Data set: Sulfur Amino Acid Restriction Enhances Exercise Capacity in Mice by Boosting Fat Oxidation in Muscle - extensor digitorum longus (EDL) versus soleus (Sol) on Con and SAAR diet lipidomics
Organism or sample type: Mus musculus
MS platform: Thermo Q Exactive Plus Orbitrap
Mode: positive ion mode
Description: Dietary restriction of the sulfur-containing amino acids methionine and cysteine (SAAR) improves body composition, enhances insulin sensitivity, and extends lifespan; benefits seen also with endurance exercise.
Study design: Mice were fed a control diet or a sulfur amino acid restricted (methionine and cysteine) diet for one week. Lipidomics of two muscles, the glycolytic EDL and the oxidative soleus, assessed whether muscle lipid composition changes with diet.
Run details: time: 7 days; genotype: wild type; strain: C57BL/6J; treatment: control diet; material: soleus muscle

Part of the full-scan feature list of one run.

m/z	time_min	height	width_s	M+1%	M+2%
661.303	6.51	7.5e5	31	-	-
399.237	6.51	6.3e5	46	-	-
415.232	6.51	6.0e5	10	-	-
376.211	6.53	2.0e6	22	-	-
255.158	6.53	1.8e6	10	-	-
936.500	6.53	1.7e6	15	42	-
647.324	6.53	1.6e6	31	-	-
473.178	6.53	1.2e6	10	-	-
330.227	6.53	6.4e5	17	-	-
570.348	6.53	5.8e5	7	-	-
397.221	6.53	5.5e5	29	-	-
627.297	6.53	5.0e5	24	-	-
594.348	6.56	1.6e6	57	-	-
738.353	6.56	1.3e6	14	-	-
580.368	6.56	1.1e6	61	-	-
650.410	6.56	1.0e6	70	-	-
398.289	6.56	8.5e5	36	-	-
366.263	6.56	8.4e5	11	-	-
546.363	6.56	8.3e5	74	-	-
443.225	6.56	7.0e5	11	-	-
770.452	6.56	6.0e5	38	-	-
705.366	6.56	4.6e5	11	-	-
468.279	6.58	2.8e6	12	-	-
441.209	6.58	2.7e6	10	-	-
478.264	6.58	2.7e6	22	18	-
506.332	6.58	1.7e6	68	-	-
552.337	6.58	1.6e6	75	-	-
710.395	6.58	1.4e6	40	-	-
576.374	6.58	1.4e6	77	-	-
520.347	6.58	1.2e6	33	-	-
550.358	6.58	1.2e6	63	-	-
450.321	6.58	1.1e6	10	-	-
560.342	6.58	1.0e6	47	-	-
328.211	6.58	9.7e5	17	-	-
401.216	6.58	9.2e5	19	-	-
502.300	6.58	9.0e5	49	-	-
493.319	6.58	8.4e5	10	-	-
743.308	6.58	8.3e5	7	-	-
631.330	6.58	8.1e5	40	-	-
343.187	6.58	8.0e5	6	-	-
867.418	6.58	7.8e5	11	-	-
339.216	6.58	7.7e5	47	-	-
594.384	6.58	7.4e5	52	-	-
588.374	6.58	6.8e5	70	-	-
724.447	6.58	6.8e5	61	-	-
358.258	6.58	6.7e5	26	-	-
798.447	6.58	6.1e5	54	-	-
513.230	6.58	5.7e5	12	-	-
514.300	6.58	5.3e5	38	-	-
860.448	6.58	5.2e5	35	-	-
634.415	6.58	5.0e5	11	-	-
325.200	6.60	2.6e6	19	-	-
432.295	6.60	2.1e6	24	-	-
424.305	6.60	1.9e6	12	-	-
367.172	6.60	1.8e6	17	-	-
382.242	6.60	1.8e6	15	-	-
499.251	6.60	1.8e6	18	-	-
446.274	6.60	1.6e6	38	-	-
573.287	6.60	1.6e6	35	-	-
590.353	6.60	1.6e6	68	-	-
275.163	6.60	1.5e6	14	-	-
524.270	6.60	1.5e6	24	-	-
793.382	6.60	1.4e6	17	-	-
396.273	6.60	1.4e6	11	-	-
446.310	6.60	1.3e6	32	-	-
472.290	6.60	1.2e6	54	-	-
634.379	6.60	8.9e5	58	-	-
557.292	6.60	8.7e5	28	-	-
370.258	6.60	8.7e5	53	-	-
515.284	6.60	8.7e5	24	-	-
425.252	6.60	8.4e5	51	-	-
490.337	6.60	8.2e5	89	-	-
496.311	6.60	7.6e5	25	-	-
444.259	6.60	7.3e5	35	-	-
438.320	6.60	6.9e5	15	-	-
851.423	6.60	6.0e5	13	-	-
420.294	6.60	5.8e5	10	-	-
526.321	6.60	5.7e5	8	-	-
490.300	6.62	2.8e6	35	25	-
462.305	6.62	1.8e6	31	-	-
920.505	6.62	1.3e6	17	42	-
304.211	6.62	1.3e6	10	-	-
578.353	6.62	1.2e6	79	-	-
574.358	6.62	1.1e6	76	-	-
281.174	6.62	1.1e6	17	-	-
441.247	6.62	8.6e5	36	-	-
392.263	6.62	8.5e5	18	-	-
768.437	6.62	7.7e5	53	-	-
497.235	6.62	7.7e5	38	-	-
560.379	6.62	6.7e5	95	-	-
752.442	6.62	6.3e5	36	-	-
344.206	6.62	6.2e5	17	-	-
428.264	6.62	5.8e5	46	-	-
263.164	6.62	5.7e5	71	-	-
840.457	6.62	5.0e5	7	-	-
846.468	6.65	2.0e6	24	49	-
548.306	6.65	1.9e6	51	28	-
520.311	6.65	1.5e6	51	-	-
430.243	6.65	1.5e6	14	-	-
699.398	6.65	1.4e6	36	-	-
500.321	6.65	1.3e6	63	-	-
327.179	6.65	1.1e6	14	-	-
786.411	6.65	9.7e5	42	-	-
323.185	6.65	9.1e5	35	-	-
830.473	6.65	8.3e5	43	-	-
349.200	6.65	8.2e5	42	-	-
440.300	6.65	7.8e5	19	-	-
742.421	6.65	7.3e5	43	-	-
319.190	6.65	6.7e5	53	-	-
623.346	6.65	6.6e5	53	-	-
398.253	6.65	6.4e5	17	-	-
738.390	6.65	6.4e5	35	-	-
726.426	6.65	6.3e5	51	-	-
546.290	6.65	6.2e5	36	-	-
279.159	6.65	5.8e5	15	-	-
560.306	6.65	5.8e5	35	-	-
412.268	6.65	5.5e5	10	-	-
639.342	6.65	5.4e5	21	-	-
383.205	6.65	5.1e5	17	-	-
772.395	6.65	4.9e5	8	-	-
376.232	6.67	2.1e6	29	-	-
606.348	6.67	1.8e6	68	32	-
719.345	6.67	1.8e6	18	34	-
488.321	6.67	1.8e6	29	-	-
414.284	6.67	1.7e6	21	-	-
364.232	6.67	1.7e6	19	-	-
712.374	6.67	1.5e6	42	38	-
307.190	6.67	1.5e6	19	-	-
502.337	6.67	1.4e6	85	-	-
458.274	6.67	1.3e6	40	-	-
532.347	6.67	1.2e6	99	-	-
592.332	6.67	1.2e6	56	-	-
430.279	6.67	1.2e6	58	-	-
546.327	6.67	1.1e6	54	-	-
358.222	6.67	1.1e6	14	-	-
534.290	6.67	1.1e6	38	-	-
385.221	6.67	1.1e6	46	-	-
516.353	6.67	1.1e6	47	-	-
694.400	6.67	1.1e6	53	-	-
486.305	6.67	1.0e6	35	-	-
530.332	6.67	1.0e6	79	-	-
321.205	6.67	9.6e5	64	-	-
353.232	6.67	9.5e5	58	-	-
518.295	6.67	9.5e5	46	-	-
620.327	6.67	9.3e5	49	-	-
367.211	6.67	9.3e5	45	-	-
662.374	6.67	8.4e5	60	-	-
414.248	6.67	8.1e5	36	-	-
692.384	6.67	7.9e5	57	-	-
337.200	6.67	7.9e5	35	-	-
796.468	6.67	7.7e5	36	-	-
613.318	6.67	7.5e5	49	-	-
830.438	6.67	7.5e5	18	-	-
618.347	6.67	7.1e5	56	-	-
530.295	6.67	7.0e5	42	-	-
422.274	6.67	6.6e5	28	-	-
446.238	6.67	6.6e5	25	-	-
542.368	6.67	6.5e5	61	-	-
372.237	6.67	6.3e5	25	-	-
750.426	6.67	6.3e5	33	-	-
842.473	6.67	6.1e5	31	-	-
409.219	6.67	5.8e5	8	-	-
410.289	6.67	5.1e5	18	-	-
305.174	6.67	5.0e5	11	-	-
528.316	6.67	4.5e5	8	-	-
394.243	6.69	3.2e6	11	-	-
360.237	6.69	2.9e6	11	-	-
388.268	6.69	2.8e6	13	-	-
462.269	6.69	2.0e6	31	-	-
289.292	6.69	1.9e6	31	-	-
478.300	6.69	1.7e6	60	-	-
416.300	6.69	1.7e6	15	-	-
309.169	6.69	1.5e6	15	-	-
504.316	6.69	1.5e6	79	-	-
490.264	6.69	1.3e6	40	-	-
442.279	6.69	1.3e6	31	-	-
514.337	6.69	1.3e6	29	-	-
474.269	6.69	1.3e6	42	-	-
488.285	6.69	1.2e6	46	-	-
620.363	6.69	1.2e6	54	-	-
374.217	6.69	1.2e6	17	-	-
430.316	6.69	1.2e6	19	-	-
251.200	6.69	1.1e6	60	-	-
650.374	6.69	1.1e6	54	-	-
587.267	6.69	9.3e5	32	-	-
604.332	6.69	9.2e5	49	-	-
555.277	6.69	9.2e5	50	-	-
777.387	6.69	9.0e5	35	-	-
698.359	6.69	8.4e5	13	-	-
814.442	6.69	7.6e5	42	-	-
470.311	6.69	7.3e5	51	-	-
544.347	6.69	7.0e5	54	-	-
483.256	6.69	6.6e5	28	-	-
588.337	6.69	6.3e5	58	-	-
528.352	6.69	6.3e5	72	-	-
782.416	6.69	5.9e5	43	-	-
539.282	6.69	5.6e5	40	-	-
454.316	6.69	5.5e5	29	-	-
916.474	6.69	5.2e5	7	-	-
757.440	6.69	5.0e5	15	-	-
845.456	6.69	4.9e5	17	-	-
701.335	6.69	4.9e5	35	-	-
772.431	6.72	3.0e6	31	40	-
442.316	6.72	1.9e6	21	-	-
351.216	6.72	1.4e6	40	-	-
678.369	6.72	1.2e6	50	-	-
711.282	6.72	1.2e6	10	-	-
668.384	6.72	1.1e6	47	-	-
652.389	6.72	9.9e5	56	-	-
468.331	6.72	9.0e5	28	-	-
253.143	6.72	8.8e5	17	-	-
842.437	6.72	8.0e5	28	-	-
470.347	6.72	8.0e5	70	-	-
390.211	6.72	6.8e5	35	-	-
676.389	6.72	6.1e5	56	-	-
454.264	6.72	6.1e5	7	-	-
291.159	6.72	5.3e5	12	-	-
465.245	6.72	5.2e5	40	-	-
384.237	6.72	4.9e5	11	-	-
283.169	6.72	4.8e5	6	-	-
710.431	6.72	4.7e5	17	-	-
632.363	6.72	4.6e5	36	-	-
630.384	6.72	4.5e5	39	-	-
512.358	6.72	4.4e5	57	-	-
706.327	6.74	2.3e6	13	34	-
325.237	6.74	2.0e6	11	-	-
696.379	6.74	2.0e6	54	32	-
645.308	6.74	1.9e6	21	31	-
532.311	6.74	1.7e6	60	-	-
770.416	6.74	1.6e6	50	39	-
251.127	6.74	1.5e6	13	-	-
311.221	6.74	1.4e6	26	-	-
456.295	6.74	1.2e6	25	-	-
329.174	6.74	1.2e6	11	-	-
456.331	6.74	1.2e6	25	-	-
703.350	6.74	1.1e6	38	-	-
629.313	6.74	1.1e6	43	-	-
752.405	6.74	1.1e6	49	42	-
768.400	6.74	1.0e6	40	-	-
724.411	6.74	8.5e5	54	-	-
365.231	6.74	7.8e5	49	-	-
326.196	6.74	7.8e5	17	-	-
706.436	6.74	7.3e5	53	-	-
766.421	6.74	7.2e5	51	-	-
708.416	6.74	6.8e5	71	-	-
976.532	6.74	6.6e5	19	-	-
761.392	6.74	6.2e5	28	-	-
616.462	6.74	5.8e5	10	-	-
960.537	6.74	5.2e5	28	-	-
778.458	6.74	4.5e5	49	-	-
334.185	6.76	3.1e6	10	-	-
316.248	6.76	1.4e6	10	-	-
664.390	6.76	1.4e6	68	-	-
740.406	6.76	1.2e6	46	-	-
902.495	6.76	1.2e6	32	-	-
738.426	6.76	1.2e6	65	-	-
756.400	6.76	1.1e6	22	41	-
624.322	6.76	1.0e6	15	-	-
484.326	6.76	1.0e6	49	-	-
810.447	6.76	8.9e5	57	-	-
632.400	6.76	8.2e5	57	-	-
687.355	6.76	8.2e5	42	-	-
678.405	6.76	8.2e5	77	-	-
391.208	6.76	7.2e5	13	-	-
918.490	6.76	7.2e5	26	-	-
398.326	6.76	7.1e5	11	-	-
794.452	6.76	6.8e5	50	-	-
648.358	6.76	6.6e5	57	-	-
681.388	6.76	6.0e5	54	-	-
706.400	6.76	5.9e5	39	-	-
481.240	6.76	5.7e5	47	-	-
780.437	6.76	5.7e5	45	-	-
672.379	6.76	5.4e5	11	-	-
685.340	6.76	5.2e5	42	-	-
764.442	6.76	5.1e5	39	-	-
316.211	6.76	5.0e5	8	-	-
384.310	6.76	5.0e5	8	-	-
436.268	6.79	2.6e6	17	23	-
622.343	6.79	2.1e6	54	-	-
722.431	6.79	1.2e6	33	39	-
412.341	6.79	1.1e6	11	-	-
844.453	6.79	1.1e6	43	-	-
812.463	6.79	1.0e6	43	46	-
826.442	6.79	9.3e5	46	-	-
736.411	6.79	8.9e5	65	-	-
298.237	6.79	8.1e5	8	-	-
383.242	6.79	8.0e5	43	-	-
380.226	6.79	8.0e5	13	-	-
886.500	6.79	7.7e5	31	-	-
884.484	6.79	7.1e5	36	-	-
331.153	6.79	6.9e5	8	-	-
358.294	6.79	5.2e5	6	-	-
417.211	6.79	5.0e5	7	-	-
616.405	6.79	4.6e5	56	-	-
826.479	6.79	4.0e5	15	-	-
380.216	6.81	2.9e6	15	-	-
320.206	6.81	2.2e6	10	-	-
369.226	6.81	1.6e6	28	-	-
666.369	6.81	1.2e6	51	-	-
410.274	6.81	6.6e5	8	-	-
900.479	6.81	6.5e5	35	-	-
399.141	6.81	6.5e5	15	-	-
722.395	6.81	6.2e5	72	-	-
759.376	6.81	5.3e5	36	-	-
780.474	6.81	4.7e5	24	-	-
824.463	6.81	4.4e5	29	-	-
769.404	6.81	4.4e5	8	-	-
323.221	6.83	2.4e6	19	18	-
680.384	6.83	1.9e6	67	-	-
458.310	6.83	1.6e6	45	-	-
386.289	6.83	1.5e6	35	-	-
682.364	6.83	1.4e6	40	38	-
255.122	6.83	1.1e6	8	-	-
620.400	6.83	5.0e5	47	-	-
281.210	6.86	1.0e6	33	-	-
333.166	6.86	9.2e5	10	-	-
570.348	6.86	5.2e5	21	-	-
439.268	6.86	4.0e5	32	-	-
347.221	6.86	3.6e5	35	-	-
267.195	6.88	1.4e6	40	-	-
571.272	6.88	1.2e6	44	-	-
694.364	6.88	1.0e6	50	-	-
495.300	6.88	6.7e5	13	-	-
903.498	6.88	5.0e5	17	-	-
928.511	6.88	3.7e5	17	-	-
667.373	6.88	3.5e5	8	-	-
265.216	6.90	2.3e6	24	18	-
272.128	6.90	1.8e6	8	-	-
293.210	6.90	1.3e6	54	-	-
382.294	6.90	8.1e5	11	-	-
392.279	6.90	8.1e5	8	-	-
361.200	6.90	7.9e5	10	-	-
686.395	6.90	7.2e5	8	-	-
720.415	6.90	6.6e5	70	-	-
704.421	6.90	4.8e5	45	-	-
634.416	6.90	4.4e5	15	-	-
407.203	6.90	4.4e5	21	-	-
942.526	6.90	4.3e5	25	-	-
336.225	6.90	3.8e5	57	-	-
792.437	6.90	3.6e5	24	-	-
828.458	6.93	1.6e6	32	42	-
311.200	6.93	1.4e6	10	-	-
558.363	6.93	9.0e5	51	-	-
283.226	6.93	8.6e5	21	-	-
289.179	6.93	7.3e5	33	-	-
550.286	6.93	6.4e5	60	-	-
674.504	6.93	6.1e5	14	-	-
381.263	6.93	6.0e5	17	-	-
649.399	6.93	4.9e5	17	-	-
944.506	6.93	4.8e5	19	-	-
739.430	6.93	4.6e5	33	-	-
525.311	6.93	3.9e5	7	-	-
852.494	6.93	3.8e5	43	-	-
341.232	6.93	3.5e5	11	-	-
664.426	6.95	3.8e5	11	-	-
269.174	6.97	7.0e5	24	-	-
378.248	6.97	6.5e5	8	-	-
437.258	6.97	4.8e5	13	-	-
646.415	6.97	3.7e5	35	-	-
409.219	6.97	3.5e5	15	-	-
441.209	6.97	3.4e5	6	-	-
484.269	7.00	3.0e6	17	35	-
648.395	7.00	1.4e6	46	-	-
279.195	7.00	1.2e6	38	-	-
612.359	7.00	7.9e5	15	-	-
351.252	7.00	7.6e5	54	-	-
367.247	7.00	7.0e5	47	-	-
474.342	7.00	6.1e5	46	-	-
369.263	7.00	6.0e5	39	-	-
454.352	7.00	5.3e5	68	-	-
690.442	7.00	4.1e5	35	-	-
452.337	7.00	3.9e5	6	-	-
556.347	7.00	3.8e5	58	-	-
692.421	7.00	3.7e5	33	-	-
604.405	7.00	3.4e5	11	-	-
701.335	7.00	3.4e5	14	-	-
586.358	7.00	3.0e5	8	-	-
754.421	7.02	1.7e6	51	40	-
412.305	7.02	1.2e6	13	-	-
486.342	7.02	9.8e5	78	-	-
409.258	7.02	6.4e5	51	-	-
355.247	7.02	6.4e5	24	-	-
409.294	7.02	4.5e5	60	-	-
574.394	7.02	4.4e5	60	-	-
255.159	7.02	4.1e5	10	-	-
347.185	7.02	4.0e5	22	-	-
664.353	7.02	4.0e5	26	-	-
482.384	7.02	3.9e5	7	-	-
478.280	7.02	3.7e5	11	-	-
414.227	7.02	3.7e5	6	-	-
578.390	7.02	3.3e5	7	-	-
483.294	7.02	3.2e5	44	-	-
388.305	7.04	1.9e6	11	20	-
277.216	7.04	1.4e6	22	-	-
383.278	7.04	1.4e6	10	-	-
608.327	7.04	1.4e6	61	27	-
732.546	7.04	1.1e6	13	35	-
500.357	7.04	7.0e5	81	-	-
415.211	7.04	6.4e5	7	-	-
796.432	7.04	6.3e5	53	-	-
